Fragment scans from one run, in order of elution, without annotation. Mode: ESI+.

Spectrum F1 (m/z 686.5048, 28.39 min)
#m/z RelativeIntensity
192.8472 0.044
204.9940 0.091
205.0126 0.304
205.0194 0.059
205.0323 0.060
205.0978 0.071
235.1156 0.048
255.2319 1.000
262.8920 0.050
284.0701 0.194
311.1071 0.055
332.8490 0.062
347.9429 0.050
403.7700 0.056
407.7077 0.048
412.4062 0.052
436.7028 0.055
572.9272 0.046
645.6793 0.131

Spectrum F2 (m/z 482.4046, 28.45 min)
#m/z RelativeIntensity
205.0156 0.196
283.1754 1.000
284.0698 0.100

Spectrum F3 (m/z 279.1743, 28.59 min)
#m/z RelativeIntensity
133.0648 1.000
149.0233 0.493
167.0339 0.060
205.0114 0.102

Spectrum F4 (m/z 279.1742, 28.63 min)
#m/z RelativeIntensity
133.0648 1.000
149.0233 0.591
167.0340 0.060
205.0108 0.115

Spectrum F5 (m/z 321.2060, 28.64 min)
#m/z RelativeIntensity
93.0357 0.046
118.1022 0.041
130.0125 0.046
134.8388 0.046
149.0233 1.000
150.9445 0.044
205.0120 0.303
205.0975 0.071
209.0817 0.052
220.9615 0.042
242.0325 0.044
251.8616 0.041
252.2218 0.067
284.0689 0.145
287.2476 0.042
312.8123 0.044

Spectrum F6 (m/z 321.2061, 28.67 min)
#m/z RelativeIntensity
111.0499 0.062
149.0233 1.000
150.8158 0.047
151.9840 0.053
152.8612 0.047
156.8597 0.058
163.8966 0.057
176.8501 0.058
181.1967 0.045
186.2289 0.062
193.8064 0.045
205.0005 0.079
205.0060 0.084
205.0161 0.368
205.1008 0.078
245.3068 0.070
264.2733 0.064
278.2799 0.056
284.0689 0.181

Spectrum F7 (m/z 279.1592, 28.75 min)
#m/z RelativeIntensity
75.9735 0.045
78.0918 0.046
83.9889 0.056
90.9884 0.048
91.1163 0.045
133.0650 1.000
165.0512 0.054
185.0137 0.046
185.0193 0.051
189.1028 0.055
204.9255 0.079
205.0117 0.413
229.1531 0.050
238.7666 0.052

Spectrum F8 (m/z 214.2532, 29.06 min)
#m/z RelativeIntensity
57.0378 0.065
73.9720 0.062
74.0993 0.054
84.8737 0.058
85.8946 0.056
101.0537 0.061
165.8151 0.065
204.9253 0.079
205.0104 0.485
205.0954 0.104
205.1204 0.064
210.2013 0.067
214.2530 1.000

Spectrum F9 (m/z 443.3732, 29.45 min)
#m/z RelativeIntensity
166.0096 0.042
204.9223 0.052
205.0070 0.278
220.0642 0.042
237.7525 0.042
252.2034 0.042
277.2164 0.060
279.1598 0.078
284.0697 0.135
292.1991 0.050
295.2263 0.146
329.4054 0.049
349.0686 0.059
390.3083 0.055
407.3519 1.000
426.8781 0.041

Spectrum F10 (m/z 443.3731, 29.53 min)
#m/z RelativeIntensity
116.0138 0.045
117.9014 0.051
162.0119 0.057
184.8441 0.044
185.1585 0.051
204.9898 0.072
205.0041 0.120
205.0132 0.310
209.0841 0.064
215.8691 0.044
256.1223 0.055
262.1249 0.055
274.2306 0.070
284.0692 0.189
292.1989 0.092
295.2276 0.163
329.4015 0.051
380.2646 0.050
390.3070 0.093
407.3517 1.000
428.6611 0.054

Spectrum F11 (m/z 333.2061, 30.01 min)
#m/z RelativeIntensity
93.9779 0.056
123.1602 0.056
144.0258 0.057
149.0233 1.000
152.9254 0.054
155.8217 0.053
157.2058 0.050
193.0467 0.055
204.9269 0.063
205.0116 0.428
205.0198 0.058
225.7511 0.057
260.7628 0.055
284.0688 0.196
285.8813 0.053
305.1066 0.062

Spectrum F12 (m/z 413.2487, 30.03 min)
#m/z RelativeIntensity
204.9984 0.044
205.0147 0.183
205.0283 0.044
252.2432 0.041
265.1587 1.000
284.0703 0.120

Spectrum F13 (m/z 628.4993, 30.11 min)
#m/z RelativeIntensity
204.9937 0.099
205.0135 0.408
205.0263 0.064
216.0827 0.075
222.0954 0.075
252.2414 0.087
279.1596 0.062
284.0699 0.229
311.9790 0.064
343.7250 0.062
396.3815 0.060
415.2536 1.000
441.9270 0.058
509.9766 0.060
520.1945 0.061
545.4177 0.055
545.4846 0.065

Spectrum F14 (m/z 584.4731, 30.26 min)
#m/z RelativeIntensity
168.7937 0.047
203.7859 0.044
204.9318 0.047
204.9964 0.057
205.0174 0.280
205.0377 0.095
249.8726 0.058
274.2352 0.051
284.0703 0.200
287.8302 0.045
303.7211 0.052
324.3386 0.045
326.2614 0.044
329.6725 0.040
371.2278 1.000
409.9441 0.052
420.2678 0.042
450.8970 0.046
472.4155 0.055
484.5168 0.049
532.0879 0.046

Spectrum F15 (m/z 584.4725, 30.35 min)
#m/z RelativeIntensity
169.9632 0.046
204.9290 0.048
205.0039 0.066
205.0135 0.301
205.0251 0.042
205.0980 0.071
222.2140 0.043
249.8734 0.051
252.2403 0.047
279.1627 0.046
284.0695 0.171
354.1888 0.041
371.2278 1.000
475.7330 0.041
537.5057 0.062

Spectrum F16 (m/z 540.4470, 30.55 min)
#m/z RelativeIntensity
141.1753 0.046
204.9290 0.046
204.9929 0.043
205.0137 0.247
205.0317 0.043
205.0997 0.052
214.0750 0.042
284.0692 0.133
327.2013 1.000
334.9940 0.048
362.0038 0.042
537.4791 0.059

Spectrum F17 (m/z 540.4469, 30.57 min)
#m/z RelativeIntensity
138.0681 0.046
149.0238 0.073
151.0244 0.043
204.9951 0.043
205.0136 0.284
210.9105 0.040
249.0448 0.040
274.2271 0.055
282.7784 0.047
284.0694 0.153
302.3357 0.056
322.9875 0.047
323.2998 0.041
327.2014 1.000
389.7164 0.047
418.4561 0.084
437.7516 0.045
441.4893 0.041
463.1496 0.041
472.3908 0.047
508.0570 0.049
526.7616 0.042

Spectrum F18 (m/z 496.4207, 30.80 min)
#m/z RelativeIntensity
132.0990 0.040
152.9470 0.042
200.0624 0.041
204.9987 0.054
205.0161 0.266
205.1008 0.049
232.7759 0.043
242.2964 0.043
258.2928 0.049
273.3158 0.042
274.2393 0.045
279.1572 0.050
283.1753 1.000
284.0703 0.164
302.3496 0.048
314.8416 0.048
385.4739 0.054
418.4774 0.085
423.7691 0.045
448.4240 0.054
452.2334 0.043
472.4219 0.077

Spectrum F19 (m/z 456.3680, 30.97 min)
#m/z RelativeIntensity
144.1817 0.054
151.9695 0.064
204.9294 0.072
205.0057 0.132
205.0151 0.401
205.0317 0.058
249.8692 0.053
255.1749 0.114
256.1772 0.080
268.2895 0.065
273.1853 0.369
274.1883 0.258
275.0613 0.065
284.0701 0.220
291.1957 1.000
292.1990 0.726
302.3348 0.110
335.2590 0.121
336.2623 0.118
349.2696 0.071
351.0518 0.062
366.8921 0.060
403.3216 0.414
404.3241 0.568
418.4584 0.115
422.3355 0.157
439.7696 0.056
448.4567 0.070

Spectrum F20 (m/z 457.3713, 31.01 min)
#m/z RelativeIntensity
125.8454 0.081
204.9923 0.056
205.0050 0.116
205.0157 0.315
205.0245 0.102
205.0997 0.076
212.1299 0.057
214.7920 0.058
230.0933 0.059
235.9267 0.056
249.8694 0.066
255.1742 0.079
272.1381 0.055
273.1849 0.397
274.1884 0.154
284.0698 0.199
291.1954 1.000
292.1985 0.379
319.2623 0.055
335.2579 0.174
349.2740 0.100
373.2612 0.071
403.3205 0.631
404.3242 0.343
418.4674 0.087
421.3311 0.169
422.3338 0.094
448.4083 0.073

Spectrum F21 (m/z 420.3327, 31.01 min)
#m/z RelativeIntensity
171.1381 1.000
204.9286 0.048
205.0049 0.115
205.0146 0.209
214.0127 0.042
284.0700 0.137
418.4579 0.051

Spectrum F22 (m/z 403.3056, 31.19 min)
#m/z RelativeIntensity
148.0208 0.043
149.0238 0.067
166.1692 0.052
171.1379 0.188
172.1704 0.046
192.1259 0.053
196.8821 0.042
201.0848 0.060
204.9910 0.060
205.0022 0.117
205.0118 0.256
205.0217 0.099
205.0962 0.059
217.1586 0.068
237.1638 0.125
242.2055 0.049
252.2398 0.055
255.1741 0.229
270.0150 0.052
273.1851 1.000
284.0697 0.166
291.1955 0.499
321.0373 0.043
330.7232 0.042
330.9176 0.047
331.2634 0.085
340.3431 0.044
352.6836 0.046

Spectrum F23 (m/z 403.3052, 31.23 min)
#m/z RelativeIntensity
171.1385 0.194
172.0060 0.043
189.1281 0.051
204.9232 0.046
205.0076 0.307
217.1583 0.074
227.1792 0.055
237.1643 0.142
255.1743 0.243
273.1851 1.000
283.7811 0.040
284.0694 0.168
291.1954 0.409
373.2750 0.042
377.6769 0.043
389.6727 0.051

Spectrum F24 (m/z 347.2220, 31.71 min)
#m/z RelativeIntensity
141.9008 0.052
149.0235 1.000
152.8882 0.056
153.9304 0.066
204.9292 0.076
204.9976 0.123
205.0142 0.400
205.0299 0.149
205.0990 0.084
216.8018 0.060
229.1950 0.061
248.9148 0.058
251.1275 0.122
252.2249 0.084
258.3118 0.067
284.0698 0.251
284.9183 0.079
335.0268 0.072

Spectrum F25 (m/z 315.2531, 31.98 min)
#m/z RelativeIntensity
93.8751 0.049
185.1173 0.505
185.8236 0.049
203.1281 0.206
205.0216 0.400
205.0310 0.053
205.1070 0.084
215.1553 0.054
252.2431 0.062
258.2810 0.056
259.1899 1.000
262.7920 0.056
272.1967 0.060
283.2594 0.061
284.0426 0.052
284.0692 0.205
312.7152 0.053

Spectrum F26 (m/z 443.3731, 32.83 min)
#m/z RelativeIntensity
168.9137 0.044
205.0247 0.243
205.0406 0.058
205.1095 0.054
219.9956 0.041
221.9285 0.050
272.7997 0.040
277.2174 0.077
283.1718 0.056
284.0696 0.167
295.2264 0.169
295.2633 0.117
302.3538 0.059
307.9502 0.043
315.2546 0.092
335.0190 0.066
351.8817 0.044
365.6681 0.047
389.3412 0.065
407.3520 1.000
413.4011 0.041
418.4844 0.061

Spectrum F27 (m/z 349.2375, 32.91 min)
#m/z RelativeIntensity
149.0236 1.000
161.9803 0.044
175.2267 0.051
204.9433 0.059
205.0143 0.052
205.0287 0.340
205.0447 0.050
205.1129 0.069
209.9742 0.046
215.1249 0.049
241.0604 0.050
247.7768 0.060
249.8770 0.056
263.3173 0.044
272.7946 0.045
284.0705 0.184
326.8776 0.046
331.6711 0.049
338.3404 0.050

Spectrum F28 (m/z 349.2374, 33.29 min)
#m/z RelativeIntensity
108.0613 0.043
131.8561 0.050
149.0234 1.000
150.0267 0.544
157.8088 0.048
172.0734 0.056
179.2053 0.055
196.0240 0.048
205.0307 0.095
205.0401 0.329
214.9590 0.049
234.2027 0.048
236.9474 0.054
252.2675 0.064
274.2090 0.050
283.7355 0.051
284.0697 0.174
319.0968 0.057
334.8874 0.049
334.9813 0.050
338.8091 0.051

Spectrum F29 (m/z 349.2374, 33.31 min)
#m/z RelativeIntensity
94.8699 0.052
121.1397 0.043
149.0236 1.000
150.0270 0.559
204.9480 0.063
205.0248 0.103
205.0338 0.271
205.1197 0.047
210.8474 0.045
226.8981 0.053
251.1237 0.049
252.2638 0.045
284.0698 0.174
314.8705 0.041
322.8749 0.046
330.2334 0.044
347.3928 0.045

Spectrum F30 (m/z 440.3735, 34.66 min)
#m/z RelativeIntensity
127.9368 0.062
162.8712 0.056
204.9621 0.101
205.0471 0.392
205.0595 0.094
257.1892 0.130
259.0706 0.064
275.2002 0.382
284.0694 0.212
290.7300 0.061
293.2113 0.189
302.3606 0.063
313.2794 0.059
319.1757 0.052
320.2871 0.057
335.2581 0.074
373.2849 0.099
387.3257 0.175
391.8165 0.067
400.2669 0.067
405.3357 1.000

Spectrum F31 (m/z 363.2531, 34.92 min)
#m/z RelativeIntensity
143.8107 0.201
149.0232 0.691
150.0266 0.551
151.0270 0.225
178.9127 0.190
185.0024 0.170
204.9617 0.271
205.0389 0.463
205.0476 1.000
205.1330 0.217
269.2209 0.151
275.3396 0.207
284.0694 0.675
316.8512 0.172
325.2790 0.225
346.6701 0.163

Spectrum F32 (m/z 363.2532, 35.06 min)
#m/z RelativeIntensity
99.9770 0.067
127.8302 0.063
136.1380 0.060
149.0232 1.000
150.0266 0.546
169.7880 0.056
205.0209 0.088
205.0384 0.210
205.0474 0.343
205.0646 0.090
207.8903 0.072
213.0191 0.063
222.2655 0.080
241.1502 0.072
241.9804 0.060
252.2531 0.088
255.1253 0.061
257.7135 0.078
266.0128 0.082
284.0695 0.237
335.0085 0.085
345.1119 0.066

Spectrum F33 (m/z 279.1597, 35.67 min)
#m/z RelativeIntensity
121.8787 0.041
149.0236 1.000
167.0343 0.168
205.0358 0.241
205.1199 0.042

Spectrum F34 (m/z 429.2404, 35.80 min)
#m/z RelativeIntensity
106.1157 0.062
186.8577 0.057
205.0294 0.132
205.0382 0.415
279.1595 1.000
281.9880 0.052
284.0699 0.196
335.0420 0.075
337.7413 0.060
382.6508 0.054
390.4760 0.118
390.7203 0.174
391.8488 0.276
392.0292 0.201
392.0705 0.090
392.0956 0.086
392.1600 0.079
394.3211 0.073
399.6943 0.060

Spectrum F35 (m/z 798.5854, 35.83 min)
#m/z RelativeIntensity
235.0690 0.056
249.0127 0.053
272.7573 0.049
274.2325 0.063
279.1594 1.000
284.0698 0.182
288.7762 0.050
299.2597 0.056
302.3441 0.067
313.8310 0.052
388.2796 0.060
390.6932 0.056
390.7253 0.123
391.8451 0.155
392.0274 0.177
392.0681 0.066
392.0890 0.069
392.1880 0.073
394.3208 0.061
418.4695 0.055
442.9988 0.053
472.4111 0.072
507.9535 0.048
521.2190 0.055
537.5001 0.058
540.3536 0.046
645.7670 0.090
730.4197 0.058

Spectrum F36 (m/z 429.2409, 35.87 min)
#m/z RelativeIntensity
110.0772 0.043
149.0235 0.063
205.0318 0.105
205.0404 0.323
218.2176 0.057
243.0769 0.043
264.7992 0.048
273.9547 0.055
279.1596 1.000
283.9727 0.053
284.0695 0.191
292.2381 0.060
326.7359 0.043
373.2968 0.056
388.2830 0.061
390.7255 0.143
391.8445 0.226
392.0268 0.254
392.0699 0.126
392.1886 0.063
396.7458 0.056
398.8749 0.048
412.8848 0.074
418.5020 0.056
424.4831 0.049

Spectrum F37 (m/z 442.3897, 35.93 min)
#m/z RelativeIntensity
149.0235 0.075
189.7793 0.060
191.8199 0.068
204.9475 0.093
205.0319 0.396
225.8274 0.059
252.2588 0.061
262.1392 0.060
277.2163 0.138
278.2199 0.087
279.1593 1.000
284.0701 0.166
295.2273 0.154
296.2307 0.262
335.0380 0.072
353.4330 0.057
365.0360 0.058
373.1773 0.057
388.2881 0.054
390.7230 0.156
391.8471 0.182
391.9098 0.073
392.0287 0.231
392.0741 0.157
392.3598 0.066
408.3555 0.483
409.3031 0.055
418.5060 0.075

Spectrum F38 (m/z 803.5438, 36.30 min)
#m/z RelativeIntensity
232.0231 0.054
233.8636 0.054
271.3412 0.051
274.2553 0.078
279.1595 0.128
284.0699 0.176
324.6509 0.053
391.8490 0.104
392.0308 0.106
395.3045 0.061
395.9673 0.068
413.2667 1.000
420.0837 0.079
447.7183 0.062
448.4850 0.065
491.3368 0.065
537.5386 0.069
561.4156 0.065
586.0667 0.056
631.6536 0.062
645.5850 0.063
645.8212 0.113
650.1820 0.072
699.7862 0.060
715.5861 0.055
783.5792 0.069

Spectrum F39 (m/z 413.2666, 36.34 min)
#m/z RelativeIntensity
205.0356 0.159
279.1599 0.137
284.0693 0.097
301.1414 1.000
302.1447 0.313
390.7220 0.046
391.8469 0.063
392.0299 0.058
413.2666 0.487

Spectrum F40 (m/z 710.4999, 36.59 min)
#m/z RelativeIntensity
201.8689 0.045
205.0390 0.267
205.0487 0.081
205.1248 0.076
236.1498 0.281
249.8781 0.047
279.1595 0.350
284.0707 0.149
295.0380 0.046
329.2265 0.049
373.2783 0.046
390.7234 0.105
391.8467 0.097
392.0304 0.108
392.0729 0.077
418.4734 0.050
428.3377 0.111
446.3436 0.078
454.3533 1.000
455.3565 0.598
456.3693 0.796
472.3637 0.718
473.3674 0.644
474.3798 0.768
537.5095 0.045
559.7369 0.056
640.7904 0.046
645.7684 0.060

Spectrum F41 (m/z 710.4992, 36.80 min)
#m/z RelativeIntensity
205.0200 0.042
205.0419 0.254
205.0570 0.047
227.1989 0.042
236.1494 0.299
254.2956 0.046
261.1490 0.083
279.1596 0.211
283.8734 0.050
284.0697 0.144
390.3784 0.050
391.8462 0.111
392.0307 0.076
394.3200 0.051
418.4817 0.060
428.3385 0.101
454.3531 1.000
455.3564 0.493
456.3690 0.854
472.3640 0.776
473.3669 0.494
474.3798 0.795
482.3841 0.059
531.1607 0.045
552.0582 0.043
645.7842 0.094
687.7466 0.043

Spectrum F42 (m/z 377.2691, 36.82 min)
#m/z RelativeIntensity
98.9153 0.072
109.9794 0.067
139.1128 0.055
149.0235 1.000
149.1029 0.057
150.0267 0.495
164.0903 0.067
177.8143 0.057
185.1861 0.062
188.8759 0.070
198.9043 0.064
204.9596 0.115
205.0451 0.449
205.0597 0.084
268.7716 0.069
272.9880 0.076
280.8395 0.066
284.0697 0.250
291.0775 0.066
335.0876 0.069
357.7349 0.070
373.2494 0.099

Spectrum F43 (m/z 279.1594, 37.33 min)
#m/z RelativeIntensity
67.0655 0.049
83.0215 0.043
94.9075 0.042
131.9739 0.047
149.0235 1.000
154.9205 0.055
166.0470 0.045
167.0340 0.099
172.0050 0.046
184.8782 0.053
187.2173 0.046
189.9570 0.053
205.0184 0.061
205.0297 0.356
237.0253 0.052
238.1355 0.051
249.8607 0.052
257.7444 0.060
265.8144 0.058
274.2255 0.057

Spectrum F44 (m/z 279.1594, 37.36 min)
#m/z RelativeIntensity
69.9974 0.048
100.9736 0.060
108.9709 0.049
109.1083 0.054
124.0698 0.055
132.0961 0.061
144.9286 0.065
149.0236 1.000
167.0338 0.085
205.0262 0.399
205.1122 0.066
249.8663 0.048

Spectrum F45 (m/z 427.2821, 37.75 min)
#m/z RelativeIntensity
118.9865 0.057
138.8655 0.063
149.0235 0.094
189.1458 0.051
202.8410 0.055
205.0062 0.052
205.0196 0.122
205.0294 0.371
205.0401 0.072
247.3084 0.059
249.8785 0.100
279.1603 0.090
284.0702 0.195
301.1411 0.421
315.1571 0.363
315.1804 0.691
325.7853 0.061
418.4829 0.068
427.2817 1.000

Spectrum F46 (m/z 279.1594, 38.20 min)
#m/z RelativeIntensity
80.9348 0.054
117.0945 0.057
118.1167 0.069
129.0069 0.054
145.0090 0.062
149.0236 1.000
159.0310 0.048
162.9123 0.074
163.0542 0.073
167.0339 0.108
167.8137 0.053
174.9537 0.091
205.0341 0.456
205.1206 0.092
241.7904 0.061
252.2615 0.075
252.8066 0.053
256.8503 0.067
272.1209 0.055
274.2669 0.074

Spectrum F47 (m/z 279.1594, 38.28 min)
#m/z RelativeIntensity
70.0415 0.040
73.9235 0.045
77.9893 0.052
78.0358 0.044
90.0244 0.041
135.8273 0.041
149.0235 1.000
167.0337 0.111
168.9315 0.041
174.9537 0.097
175.8092 0.041
205.0276 0.347
205.1130 0.062
252.2586 0.048

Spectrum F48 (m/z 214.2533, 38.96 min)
#m/z RelativeIntensity
58.9268 0.030
95.1255 0.028
118.8728 0.025
137.9980 0.034
149.0928 0.031
160.8512 0.030
168.1477 0.028
201.7602 0.032
205.0214 0.035
205.0361 0.223
205.0499 0.035
205.0598 0.031
214.2530 1.000

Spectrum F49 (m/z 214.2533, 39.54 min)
#m/z RelativeIntensity
52.0443 0.034
53.0442 0.029
54.0652 0.031
61.8861 0.033
66.0421 0.032
66.9758 0.029
73.9081 0.031
74.9494 0.030
89.9941 0.033
92.0984 0.031
108.8429 0.036
108.9449 0.030
118.0004 0.035
125.8625 0.036
138.8302 0.040
143.8211 0.033
176.8273 0.034
176.8305 0.032
177.8257 0.040
201.9804 0.032
204.9479 0.066
205.0116 0.051
205.0329 0.227
205.0554 0.050
214.2530 1.000

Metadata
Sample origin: Chlorella sorokiniana
Mass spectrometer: LTQ Orbitrap
Extract: ethyl acetate
Material: culture
Project: Thesis - Chapter 3: Extraction Solvent
